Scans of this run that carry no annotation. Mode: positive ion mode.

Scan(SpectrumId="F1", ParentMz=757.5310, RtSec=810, peakList=[(233.2658, 0.007), (262.2293, 0.010), (308.6941, 0.010), (373.2885, 0.006), (402.2338, 0.013), (415.0373, 0.008), (455.3019, 0.007), (513.2590, 0.006), (515.9016, 0.010), (532.3394, 0.021), (545.8467, 0.008), (560.5381, 0.009), (582.4084, 0.010), (602.4525, 0.007), (606.2593, 0.006), (657.4875, 0.007), (712.4200, 0.009), (725.1536, 0.008), (739.4499, 0.008), (739.5055, 0.007), (740.5187, 0.007), (757.5396, 1.000)])

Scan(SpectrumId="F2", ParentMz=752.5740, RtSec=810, peakList=[(115.0737, 0.012), (117.0913, 0.043), (152.0254, 0.011), (158.1247, 0.011), (175.1247, 0.011), (214.1413, 0.014), (227.2013, 1.000), (228.2044, 0.131), (271.2215, 0.030), (272.2252, 0.012), (289.1969, 0.012), (313.1906, 0.011), (339.1841, 0.013), (378.7855, 0.014), (418.2608, 0.015), (425.3218, 0.012), (483.3681, 0.017), (496.3679, 0.017), (627.5403, 0.012), (627.6065, 0.014), (670.9423, 0.017), (673.5070, 0.014)])

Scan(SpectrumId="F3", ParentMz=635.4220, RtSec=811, peakList=[(89.9695, 0.272), (181.1079, 0.315), (189.0627, 0.587), (197.0764, 0.258), (219.1261, 0.258), (300.9812, 0.287), (337.2414, 0.473), (344.8090, 0.287), (355.0671, 1.000), (355.0789, 0.863), (435.2635, 0.258), (436.2756, 0.315), (439.3703, 0.287), (450.2519, 0.301), (462.3588, 0.287), (575.4815, 0.272), (591.4227, 0.301), (608.3839, 0.315)])

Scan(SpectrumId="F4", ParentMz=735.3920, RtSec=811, peakList=[(109.0996, 0.068), (117.0867, 0.057), (122.9844, 0.071), (129.0892, 0.057), (189.0714, 0.063), (224.1658, 0.057), (227.2001, 0.123), (255.1663, 0.060), (263.1456, 0.060), (295.2004, 0.054), (360.2869, 0.057), (411.2653, 0.057), (566.6864, 0.080), (621.8844, 0.057), (637.3391, 0.057), (652.9946, 0.054), (655.5670, 0.117), (690.4670, 0.071), (735.4001, 1.000)])

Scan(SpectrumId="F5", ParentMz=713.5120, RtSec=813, peakList=[(221.0774, 0.017), (320.9906, 0.020), (360.2864, 0.023), (383.2035, 0.017), (446.1934, 0.019), (503.3002, 0.019), (522.4565, 0.017), (553.0405, 0.016), (560.9595, 0.016), (565.4969, 0.032), (589.9272, 0.017), (608.9859, 0.016), (624.4256, 0.017), (713.5131, 1.000)])

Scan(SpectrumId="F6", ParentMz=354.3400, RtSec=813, peakList=[(73.0473, 0.559), (83.0871, 0.442), (88.0775, 0.512), (95.0860, 0.442), (97.1093, 0.884), (100.0811, 0.559), (103.0776, 0.651), (114.0947, 0.628), (119.0893, 1.000), (142.1229, 0.559), (150.0872, 0.465), (159.0793, 0.465), (214.2068, 0.465), (215.0893, 0.605), (252.1204, 0.512), (255.1239, 0.698), (256.0222, 0.419), (256.2585, 0.465), (270.2737, 0.489), (284.3058, 0.419), (337.1241, 0.419)])

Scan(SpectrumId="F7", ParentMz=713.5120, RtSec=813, peakList=[(173.1313, 0.011), (189.1547, 0.013), (280.0876, 0.011), (349.2585, 0.019), (394.2589, 0.015), (427.3033, 0.022), (433.3280, 0.026), (439.2672, 0.014), (455.2270, 0.015), (565.4629, 0.012), (573.4399, 0.011), (601.4417, 0.021), (605.1287, 0.015), (634.4615, 0.011), (667.5058, 0.012), (694.2454, 0.019), (713.5143, 1.000)])

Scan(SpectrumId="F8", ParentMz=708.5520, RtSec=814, peakList=[(185.0921, 0.024), (227.2005, 1.000), (227.2150, 0.269), (227.2537, 0.030), (228.2025, 0.113), (228.2173, 0.083), (249.1071, 0.024), (277.1431, 0.030), (286.2404, 0.027), (315.2751, 0.025), (423.3966, 0.022), (448.3373, 0.022), (509.3813, 0.024), (534.9604, 0.028), (576.4098, 0.025), (595.3998, 0.027), (605.3635, 0.030), (616.4702, 0.027), (663.4611, 0.042), (664.4370, 0.025), (664.4704, 0.036), (708.5595, 0.118)])

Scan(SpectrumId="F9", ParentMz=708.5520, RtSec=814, peakList=[(178.1253, 0.028), (222.9547, 0.023), (227.2007, 1.000), (228.2075, 0.278), (242.7941, 0.025), (263.1180, 0.030), (298.2159, 0.023), (330.2400, 0.023), (447.1400, 0.034), (470.2619, 0.025), (492.3335, 0.032), (498.1283, 0.027), (568.3333, 0.034), (607.3998, 0.052), (662.4415, 0.023), (663.4565, 0.025), (664.4828, 0.023), (664.5665, 0.028), (665.4554, 0.025), (681.8819, 0.027), (692.5439, 0.028), (708.5549, 0.256)])

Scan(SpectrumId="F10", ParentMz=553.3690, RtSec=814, peakList=[(263.1957, 0.025), (313.1810, 1.000), (314.1865, 0.132)])

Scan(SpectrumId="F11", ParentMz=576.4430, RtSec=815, peakList=[(55.0598, 0.090), (89.0196, 0.068), (97.1010, 0.141), (105.0000, 1.000), (111.0309, 0.065), (111.1179, 0.245), (113.1322, 0.160), (123.0148, 0.323), (127.1442, 0.060), (147.1270, 0.071), (227.2056, 0.068), (241.2228, 0.065), (255.1827, 0.065), (291.2062, 0.060), (292.1946, 0.087), (294.2004, 0.120), (309.2067, 0.082), (345.2092, 0.505), (346.2066, 0.098), (365.2533, 0.084), (531.4029, 0.340), (532.4140, 0.062)])

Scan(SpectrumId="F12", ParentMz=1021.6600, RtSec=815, peakList=[(359.3160, 0.015), (489.4040, 0.011), (553.3903, 0.012), (592.4431, 0.017), (691.3281, 0.015), (757.9659, 0.011), (933.6407, 0.015), (945.5146, 0.012), (1005.7336, 0.014), (1021.6493, 1.000)])

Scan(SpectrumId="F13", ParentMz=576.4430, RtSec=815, peakList=[(57.0727, 0.076), (69.0700, 0.118), (73.0300, 0.142), (85.0983, 0.121), (105.0002, 1.000), (107.0194, 0.069), (111.1179, 0.118), (123.0120, 0.459), (125.1356, 0.103), (135.0822, 0.079), (169.2001, 0.069), (209.1564, 0.254), (221.0840, 0.088), (241.2126, 0.085), (273.1898, 0.133), (279.0754, 0.205), (291.2045, 0.467), (291.2201, 0.113), (292.1964, 0.069), (345.2032, 0.117), (345.2148, 0.278), (531.4131, 0.354)])

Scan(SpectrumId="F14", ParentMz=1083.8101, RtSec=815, peakList=[(255.1609, 0.017), (313.1724, 0.010), (313.1844, 0.010), (553.3904, 1.000), (554.3804, 0.168), (554.4033, 0.197), (555.3975, 0.010), (653.4583, 0.012), (696.4607, 0.010), (754.4930, 0.013), (772.6478, 0.014), (990.8880, 0.011), (1042.9739, 0.010), (1053.6211, 0.011), (1062.6842, 0.012), (1078.5435, 0.010)])

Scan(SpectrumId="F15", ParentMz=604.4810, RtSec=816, peakList=[(74.0994, 1.000), (149.0920, 0.462), (191.1230, 0.346), (237.1863, 0.462), (392.2796, 0.404), (433.3788, 0.346), (438.2904, 0.385), (504.2093, 0.635), (604.4803, 0.346)])

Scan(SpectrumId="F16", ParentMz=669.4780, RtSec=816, peakList=[(100.1119, 0.590), (101.1078, 1.000), (279.0909, 0.487), (384.3064, 0.693), (387.2262, 0.846), (400.9749, 0.539), (514.2050, 0.487), (563.0613, 0.461), (589.5723, 0.615), (606.4738, 0.641), (609.5851, 0.461), (622.4714, 0.744), (633.4488, 0.564), (650.5695, 0.461)])

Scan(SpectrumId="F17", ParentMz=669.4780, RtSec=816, peakList=[(133.0926, 0.655), (140.9880, 0.500), (173.0838, 0.362), (395.2068, 0.310), (563.9444, 0.483), (573.2251, 0.345), (629.4656, 0.569), (633.5300, 1.000), (635.1123, 0.414)])

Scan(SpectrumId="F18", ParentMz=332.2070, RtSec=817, peakList=[(150.0345, 0.543), (246.1241, 0.435), (258.0505, 0.500), (259.1744, 1.000), (326.0285, 0.413)])

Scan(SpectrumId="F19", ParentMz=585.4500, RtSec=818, peakList=[(195.1168, 0.514), (239.2007, 0.600), (296.2067, 0.600), (307.1934, 1.000), (343.1219, 0.628), (429.4154, 0.514), (441.2672, 0.543), (567.5400, 0.514)])

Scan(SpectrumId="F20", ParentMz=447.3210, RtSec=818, peakList=[(147.9577, 0.065), (149.0231, 1.000), (215.0505, 0.047), (291.1473, 0.049), (406.2388, 0.055), (407.3350, 0.060), (429.0665, 0.070)])

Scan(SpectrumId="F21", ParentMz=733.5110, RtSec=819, peakList=[(125.1406, 0.772), (163.1521, 0.439), (177.1186, 0.316), (219.1526, 1.000), (253.2168, 0.351), (507.4606, 0.386), (545.3578, 0.368), (548.6946, 0.368), (699.5482, 0.456)])

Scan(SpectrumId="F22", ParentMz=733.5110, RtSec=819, peakList=[(137.1304, 0.353), (191.1911, 1.000), (209.1252, 0.392), (653.5385, 0.745), (669.5165, 0.471)])

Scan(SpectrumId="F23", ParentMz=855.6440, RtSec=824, peakList=[(154.0930, 0.051), (159.1383, 0.046), (415.3660, 0.046), (457.3023, 0.046), (523.3823, 0.054), (593.3854, 0.051), (617.4598, 0.051), (657.3634, 0.056), (774.9608, 0.048), (820.7213, 0.061), (855.6402, 1.000)])

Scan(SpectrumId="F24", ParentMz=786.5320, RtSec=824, peakList=[(100.1125, 0.040), (262.1962, 0.057), (268.2856, 0.042), (271.1776, 0.048), (312.7660, 0.036), (424.4955, 0.038), (541.3901, 0.033), (549.9896, 0.036), (705.4819, 0.035), (710.6921, 0.033), (726.6575, 0.047), (784.6338, 0.042), (786.5319, 1.000)])

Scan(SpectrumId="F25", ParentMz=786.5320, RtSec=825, peakList=[(99.0804, 0.023), (159.0802, 0.019), (223.0941, 0.025), (368.2671, 0.037), (405.1615, 0.021), (434.2057, 0.017), (546.0103, 0.023), (652.8092, 0.039), (724.9482, 0.023), (728.4132, 0.018), (769.7272, 0.023), (771.6298, 0.027), (773.1954, 0.019), (778.5972, 0.017), (786.5413, 1.000)])

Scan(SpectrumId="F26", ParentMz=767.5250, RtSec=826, peakList=[(59.0502, 0.061), (198.9748, 0.055), (236.1947, 0.074), (285.2733, 0.120), (301.1062, 0.055), (371.1728, 0.058), (450.9013, 0.061), (598.3745, 0.120), (618.4618, 0.077), (623.4266, 0.092), (684.9780, 0.110), (706.9388, 0.058), (726.5997, 0.104), (767.5236, 1.000)])

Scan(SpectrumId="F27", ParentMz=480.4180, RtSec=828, peakList=[(69.0720, 0.060), (100.0744, 0.095), (101.0585, 0.041), (108.9794, 0.052), (111.0461, 0.275), (112.0805, 0.043), (128.0681, 0.398), (128.0777, 0.291), (133.0837, 0.045), (182.1509, 0.099), (182.1588, 0.152), (200.1970, 0.052), (210.1422, 0.289), (210.1555, 1.000), (211.1554, 0.176), (319.1596, 0.086), (380.7411, 0.041), (436.3640, 0.041), (441.2787, 0.058), (441.3061, 0.056)])

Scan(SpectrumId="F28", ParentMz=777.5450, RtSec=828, peakList=[(145.9436, 0.056), (177.1174, 0.062), (288.1344, 0.131), (361.0744, 0.062), (411.1480, 0.056), (415.0408, 0.050), (424.3069, 0.076), (460.1293, 0.134), (607.1647, 0.059), (650.6852, 0.056), (695.9356, 0.059), (741.6224, 0.050), (759.3224, 0.081), (777.5496, 1.000)])

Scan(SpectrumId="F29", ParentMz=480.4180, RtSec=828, peakList=[(100.1129, 0.026), (111.0419, 0.087), (111.0472, 0.161), (128.0704, 0.477), (149.0246, 0.025), (160.0809, 0.024), (182.1544, 0.091), (210.1514, 1.000), (210.1807, 0.023), (211.1476, 0.030), (211.1570, 0.100), (228.1506, 0.024), (276.0715, 0.026), (291.1910, 0.025), (303.3410, 0.026), (315.1572, 0.030), (333.2250, 0.027), (362.3512, 0.029), (363.3383, 0.052), (389.4082, 0.024), (441.3089, 0.034), (462.4435, 0.026)])

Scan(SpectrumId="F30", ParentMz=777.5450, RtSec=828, peakList=[(221.1077, 0.061), (281.0667, 0.034), (299.1059, 0.031), (358.0956, 0.056), (371.0901, 0.028), (488.2777, 0.040), (497.2273, 0.036), (504.1073, 0.034), (526.1863, 0.037), (540.2932, 0.030), (564.4201, 0.031), (592.3600, 0.031), (609.3531, 0.027), (732.5314, 0.027), (745.6287, 0.033), (775.4606, 0.027), (777.5543, 1.000)])

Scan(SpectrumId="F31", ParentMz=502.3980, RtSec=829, peakList=[(64.9738, 0.113), (133.0696, 0.204), (133.0813, 0.095), (135.0829, 0.127), (136.0817, 0.090), (175.1491, 0.086), (177.0569, 0.081), (207.0412, 0.140), (251.1423, 0.090), (253.0389, 0.081), (267.1090, 0.086), (295.1708, 1.000), (295.1908, 0.176), (379.8096, 0.163), (443.3398, 0.081), (466.3951, 0.081), (475.2368, 0.127)])

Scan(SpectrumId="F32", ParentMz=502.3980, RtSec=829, peakList=[(101.0637, 0.158), (125.1331, 0.098), (135.0780, 0.229), (163.1161, 0.104), (174.0228, 0.158), (179.0535, 0.126), (183.0425, 0.115), (277.1689, 0.306), (281.0449, 0.098), (295.1560, 0.130), (295.1726, 1.000), (296.1782, 0.278), (300.0315, 0.126), (309.1466, 0.109), (335.8197, 0.164), (352.2489, 0.098), (358.2946, 0.104), (434.0764, 0.104), (440.4088, 0.109), (457.4416, 0.153), (466.4148, 0.197), (467.3109, 0.164)])

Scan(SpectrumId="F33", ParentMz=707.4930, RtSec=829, peakList=[(220.1247, 0.049), (330.9940, 0.051), (345.0524, 0.054), (354.3282, 0.051), (354.3385, 0.049), (419.3131, 0.057), (471.4276, 0.089), (551.3212, 0.062), (561.4381, 0.049), (602.9479, 0.068), (607.3732, 0.051), (607.4056, 0.159), (661.3046, 0.049), (663.4691, 0.073), (664.4313, 0.059), (664.4585, 0.049), (665.3904, 0.049), (667.4127, 0.078), (672.5511, 0.073), (689.3768, 0.049), (707.4927, 1.000)])

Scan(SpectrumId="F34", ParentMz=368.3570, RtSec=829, peakList=[(71.0502, 0.334), (72.0847, 0.389), (79.0580, 1.000), (85.0994, 0.407), (88.0737, 0.870), (102.0891, 0.370), (119.0917, 0.352), (121.0669, 0.352), (123.1117, 0.370), (137.0812, 0.370), (161.1323, 0.370), (169.0964, 0.426), (199.0224, 0.630), (215.0390, 0.370), (226.2178, 0.445), (231.1242, 0.463), (280.2178, 0.334), (298.1679, 0.463), (312.3216, 0.370), (326.9751, 0.352), (333.1057, 0.370)])

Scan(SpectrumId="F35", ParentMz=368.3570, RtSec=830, peakList=[(88.0753, 1.000), (95.0865, 0.463), (103.0980, 0.374), (109.0348, 0.392), (116.1049, 0.357), (116.1107, 0.517), (121.0627, 0.481), (135.1268, 0.606), (144.1424, 0.692), (161.1343, 0.392), (172.1752, 0.339), (177.0918, 0.357), (185.1328, 0.428), (193.0920, 0.339), (214.2146, 0.730), (221.1194, 0.766), (242.2599, 0.321), (286.2619, 0.321), (326.9676, 0.339), (326.9914, 0.588), (327.8961, 0.445)])

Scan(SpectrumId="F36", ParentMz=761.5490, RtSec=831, peakList=[(222.1120, 0.488), (271.1703, 0.488), (336.2708, 0.561), (436.2884, 0.634), (573.4559, 0.683), (592.4000, 0.707), (609.2857, 0.512), (612.2937, 1.000)])

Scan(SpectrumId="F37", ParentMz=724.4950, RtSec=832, peakList=[(147.0150, 0.101), (183.0942, 0.079), (255.2355, 0.191), (356.4153, 0.060), (453.3688, 0.057), (476.0016, 0.063), (483.2495, 0.071), (511.2524, 0.063), (551.3129, 0.055), (561.4717, 0.057), (570.4680, 0.055), (601.9446, 0.063), (623.3830, 0.673), (624.3830, 0.260), (624.4243, 0.251), (679.4324, 0.642), (679.4598, 1.000), (679.4888, 0.159), (680.4493, 0.522), (681.4868, 0.057), (686.0127, 0.074), (690.5853, 0.066)])

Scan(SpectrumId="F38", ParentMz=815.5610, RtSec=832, peakList=[(109.1023, 0.032), (341.0114, 0.037), (467.1302, 0.035), (470.3492, 0.035), (531.3242, 0.030), (532.2834, 0.033), (541.9262, 0.043), (721.2140, 0.035), (724.4834, 0.030), (731.4922, 0.038), (755.5826, 0.033), (770.5163, 0.040), (815.5601, 1.000)])

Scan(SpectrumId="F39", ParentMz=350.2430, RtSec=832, peakList=[(121.1007, 0.388), (137.0569, 0.367), (177.0900, 0.408), (180.0975, 1.000), (191.0731, 0.632), (237.0696, 0.367), (251.1591, 0.367), (306.1366, 0.469), (319.1988, 0.571), (350.2462, 0.388)])

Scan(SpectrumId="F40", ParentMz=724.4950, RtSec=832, peakList=[(341.3377, 0.042), (389.3376, 0.042), (395.3025, 0.038), (435.2281, 0.027), (480.3865, 0.034), (501.4553, 0.030), (552.4401, 0.039), (567.3179, 0.055), (567.3382, 0.072), (594.5258, 0.065), (606.3799, 0.031), (623.3828, 0.189), (624.4113, 0.072), (661.4292, 0.030), (662.4628, 0.048), (667.4344, 0.030), (679.4453, 1.000), (679.4811, 0.133), (680.4464, 0.239), (680.4726, 0.069), (689.4973, 0.034), (724.4845, 0.112)])

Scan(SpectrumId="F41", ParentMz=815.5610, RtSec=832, peakList=[(139.0892, 0.871), (175.1310, 0.581), (216.1763, 1.000), (283.1422, 0.613), (345.1834, 0.871), (662.5723, 0.903), (663.6189, 0.645), (683.2238, 0.581), (745.3134, 0.613), (770.3714, 0.613), (770.5023, 0.742), (781.0443, 0.677)])

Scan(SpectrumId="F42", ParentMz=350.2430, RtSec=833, peakList=[(95.0532, 0.655), (111.0897, 0.504), (133.1002, 0.453), (195.0635, 0.453), (209.0775, 0.781), (235.1090, 0.479), (269.1482, 0.453), (274.0468, 0.504), (292.1651, 1.000), (292.1768, 0.630), (321.2429, 0.504), (332.1616, 0.630), (332.1786, 0.479), (333.2049, 0.529)])

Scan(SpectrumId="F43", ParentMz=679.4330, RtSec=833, peakList=[(294.2785, 0.066), (323.1631, 0.072), (383.1423, 0.066), (452.6897, 0.143), (509.3380, 0.072), (511.2672, 0.066), (536.4231, 0.072), (549.3085, 0.151), (549.3350, 0.168), (567.3253, 0.352), (569.3395, 0.096), (599.5579, 0.072), (605.3669, 0.152), (605.3857, 0.240), (606.4020, 0.105), (608.3992, 0.080), (623.3915, 1.000), (624.4006, 0.170), (661.4554, 0.165), (662.4116, 0.072), (662.4495, 0.295), (662.5535, 0.118)])

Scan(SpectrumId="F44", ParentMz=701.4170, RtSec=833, peakList=[(89.0631, 0.659), (133.0918, 1.000), (183.1671, 0.404), (371.3226, 0.447), (411.9870, 0.383), (427.2927, 0.383), (548.3468, 0.489), (554.2468, 0.872), (593.4202, 0.532)])

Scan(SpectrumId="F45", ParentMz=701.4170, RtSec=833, peakList=[(173.0686, 0.511), (315.1163, 0.404), (353.2184, 0.553), (450.2521, 0.404), (503.3102, 0.596), (504.3289, 1.000), (540.3027, 0.426)])

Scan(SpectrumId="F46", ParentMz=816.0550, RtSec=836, peakList=[(121.0999, 0.030), (357.0653, 0.030), (649.4360, 0.030), (664.9463, 0.034), (669.5336, 0.040), (691.5062, 0.037), (797.6782, 0.030), (816.0562, 1.000)])

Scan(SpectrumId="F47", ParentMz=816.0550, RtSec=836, peakList=[(221.1317, 0.059), (301.2124, 0.114), (375.2023, 0.078), (499.3833, 0.094), (592.3585, 0.059), (614.3467, 0.156), (616.9116, 0.068), (631.3545, 0.068), (645.4048, 0.062), (691.4843, 0.059), (694.9230, 0.068), (754.0147, 0.078), (816.0441, 1.000)])

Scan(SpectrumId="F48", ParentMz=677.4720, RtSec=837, peakList=[(117.0852, 0.429), (181.0485, 0.322), (231.1614, 0.322), (268.3029, 0.322), (340.2216, 0.375), (347.9314, 0.357), (348.0009, 0.500), (371.2375, 0.572), (377.2613, 0.322), (539.7009, 0.840), (588.4678, 0.518), (598.5299, 0.357), (623.6207, 0.339), (677.4711, 1.000)])

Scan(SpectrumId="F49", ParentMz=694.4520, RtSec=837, peakList=[(331.1019, 0.056), (363.1753, 0.056), (399.1812, 0.053), (441.2751, 0.059), (445.3091, 0.111), (475.3135, 0.117), (537.2703, 0.076), (593.3453, 0.654), (594.3255, 0.080), (594.3470, 0.263), (613.9070, 0.053), (630.5605, 0.059), (649.4000, 1.000), (649.4321, 0.356), (649.4813, 0.053), (650.3702, 0.114), (650.4082, 0.499), (650.4418, 0.132), (694.4608, 0.059)])

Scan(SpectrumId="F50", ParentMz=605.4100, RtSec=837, peakList=[(81.0756, 0.541), (239.1533, 0.649), (404.4565, 1.000), (437.2180, 0.487), (443.2486, 0.541), (470.4195, 0.649), (562.2372, 0.541), (564.4312, 0.676), (565.3437, 0.595)])

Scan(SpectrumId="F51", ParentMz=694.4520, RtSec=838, peakList=[(117.0885, 0.028), (197.0172, 0.028), (215.0606, 0.030), (265.1963, 0.039), (340.2377, 0.039), (343.2022, 0.063), (500.3050, 0.044), (537.2728, 0.032), (538.2741, 0.046), (551.3416, 0.080), (593.3412, 0.312), (594.3352, 0.085), (595.3334, 0.028), (649.4048, 1.000), (649.5385, 0.030), (649.9452, 0.030), (650.3752, 0.039), (650.4103, 0.320), (676.7088, 0.054), (694.4515, 0.035)])

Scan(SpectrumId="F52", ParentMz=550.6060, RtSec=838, peakList=[(110.1026, 0.588), (199.1426, 0.588), (267.1992, 0.677), (282.2238, 0.794), (295.3065, 1.000), (378.2475, 0.530), (384.1836, 0.530), (392.1811, 0.530)])

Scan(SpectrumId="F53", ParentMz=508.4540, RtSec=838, peakList=[(71.0847, 0.050), (100.1066, 0.066), (100.1156, 0.191), (101.0556, 0.055), (101.1176, 0.066), (149.0225, 0.058), (170.1548, 0.094), (198.1378, 0.072), (238.2191, 0.105), (252.2237, 0.050), (252.2384, 0.125), (253.2249, 0.055), (253.2516, 0.050), (256.2341, 0.091), (270.2424, 1.000), (271.2567, 0.072), (283.1664, 0.064), (377.2287, 0.174), (469.3439, 0.058), (490.4901, 0.230)])

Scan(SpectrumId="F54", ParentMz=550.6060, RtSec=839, peakList=[(224.0894, 0.957), (283.2266, 0.870), (287.9721, 1.000), (305.1623, 0.783), (458.3153, 0.826), (515.4399, 0.913)])

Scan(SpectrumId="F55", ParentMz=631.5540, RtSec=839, peakList=[(135.1038, 0.488), (158.0255, 0.512), (210.0820, 0.442), (231.2107, 0.465), (283.1689, 0.930), (355.2738, 0.419), (357.0730, 0.419), (425.3812, 1.000), (448.3953, 0.558), (491.3433, 0.419), (613.4974, 0.512)])

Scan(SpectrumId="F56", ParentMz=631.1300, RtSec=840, peakList=[(81.0686, 0.731), (195.1279, 0.769), (434.1021, 0.808), (503.2913, 0.884), (550.6104, 1.000), (584.5140, 0.731), (616.9509, 0.731)])

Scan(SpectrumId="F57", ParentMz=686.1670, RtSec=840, peakList=[(207.0407, 0.040), (223.0659, 0.071), (266.9944, 0.044), (281.0462, 0.088), (281.0594, 0.072), (283.0505, 0.040), (297.0823, 0.081), (298.0860, 0.048), (341.0243, 0.131), (354.4052, 0.046), (355.0718, 1.000), (355.0888, 0.150), (356.0700, 0.272), (356.0873, 0.060), (371.1024, 0.882), (372.0992, 0.243), (372.1235, 0.042), (429.0898, 0.075), (599.5460, 0.050), (604.9452, 0.044), (624.4149, 0.046), (669.6266, 0.064)])

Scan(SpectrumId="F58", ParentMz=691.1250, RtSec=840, peakList=[(139.9211, 0.546), (281.2469, 0.546), (321.2354, 0.546), (331.9284, 0.455), (357.0622, 0.546), (358.0749, 0.500), (360.0744, 0.455), (372.0940, 0.455), (374.0994, 1.000), (438.0414, 0.432), (454.7882, 0.842), (515.0483, 0.409), (562.2491, 0.455), (610.5126, 0.455), (629.4492, 0.455), (646.5972, 0.569), (650.9980, 0.409), (662.4323, 0.546), (680.0809, 0.569)])

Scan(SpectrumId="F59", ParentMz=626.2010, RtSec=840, peakList=[(131.0676, 0.047), (223.0593, 0.141), (223.0713, 0.267), (224.0622, 0.045), (266.9977, 0.050), (268.0060, 0.048), (281.0561, 0.114), (283.0575, 0.039), (297.0843, 0.043), (341.0177, 0.248), (342.0164, 0.088), (355.0706, 1.000), (356.0671, 0.121), (356.0842, 0.114), (371.1071, 0.073), (372.0995, 0.128), (415.0369, 0.039), (429.0689, 0.080), (429.0840, 0.074), (438.1223, 0.052), (445.1311, 0.107), (571.3641, 0.045)])

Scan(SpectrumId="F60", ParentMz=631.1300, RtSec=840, peakList=[(69.0423, 0.428), (117.0901, 0.619), (219.1414, 0.500), (238.1525, 0.452), (263.2727, 1.000), (348.2863, 0.809), (350.2986, 0.428), (359.0793, 0.666), (401.1722, 0.571), (409.2802, 0.809), (494.4510, 0.904), (603.3344, 0.571), (603.4365, 0.452), (604.3835, 0.428), (613.4786, 0.976), (627.1583, 0.571)])

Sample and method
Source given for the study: cover crops
Study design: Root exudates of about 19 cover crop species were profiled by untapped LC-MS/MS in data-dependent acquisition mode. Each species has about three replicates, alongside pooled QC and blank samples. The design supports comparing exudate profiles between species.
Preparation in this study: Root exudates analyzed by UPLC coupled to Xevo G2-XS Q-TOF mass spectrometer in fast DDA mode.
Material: root exudate
Data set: CoverCrop RootExudates LCMS/MS DDA
MassIVE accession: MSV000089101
